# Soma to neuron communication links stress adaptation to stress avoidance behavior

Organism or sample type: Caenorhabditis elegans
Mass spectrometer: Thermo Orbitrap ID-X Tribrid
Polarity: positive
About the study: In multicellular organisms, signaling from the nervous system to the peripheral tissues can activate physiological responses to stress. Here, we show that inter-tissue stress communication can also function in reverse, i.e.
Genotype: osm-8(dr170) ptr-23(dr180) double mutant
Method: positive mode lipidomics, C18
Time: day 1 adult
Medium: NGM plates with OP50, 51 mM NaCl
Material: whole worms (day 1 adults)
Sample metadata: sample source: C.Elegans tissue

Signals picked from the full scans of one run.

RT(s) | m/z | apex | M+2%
684 | 795.5750 | 4.7e5 | -
684 | 871.6897 | 2.8e5 | -
684 | 746.5252 | 2.4e5 | -
684 | 822.5410 | 2.2e5 | -
684 | 746.5342 | 2.1e5 | -
684 | 784.5100 | 2.0e5 | -
685 | 768.5517 | 1.4e6 | -
685 | 680.5245 | 4.7e5 | 11
685 | 784.5231 | 3.0e5 | -
685 | 807.0698 | 1.9e5 | -
685 | 1436.0688 | 1.8e5 | 39
687 | 804.6225 | 6.6e5 | 15
687 | 776.5697 | 2.0e5 | -
687 | 746.6076 | 1.6e5 | -
690 | 844.5824 | 1.8e5 | -
691 | 1448.0694 | 1.5e5 | -
693 | 792.5525 | 1.6e5 | -
694 | 758.6146 | 8.3e5 | -
696 | 1486.0848 | 6.1e5 | 40
696 | 770.0610 | 4.2e5 | -
696 | 759.5272 | 4.0e5 | -
696 | 845.6738 | 3.3e5 | -
696 | 781.0522 | 2.2e5 | -
696 | 859.6908 | 2.0e5 | -
696 | 1148.3417 | 1.9e5 | -
696 | 796.5263 | 1.8e5 | -
696 | 875.6846 | 1.5e5 | -
699 | 1498.0848 | 3.1e5 | -
700 | 751.6197 | 5.1e5 | -
700 | 750.5436 | 1.8e5 | -
700 | 388.2331 | 1.7e5 | -
702 | 436.3423 | 5.3e5 | -
702 | 346.2225 | 3.9e5 | -
702 | 406.2437 | 3.6e5 | -
702 | 404.2644 | 3.4e5 | -
702 | 364.2331 | 3.3e5 | -
702 | 350.2175 | 3.0e5 | -
702 | 390.2488 | 3.0e5 | -
702 | 408.2594 | 2.7e5 | -
702 | 413.2663 | 2.6e5 | -
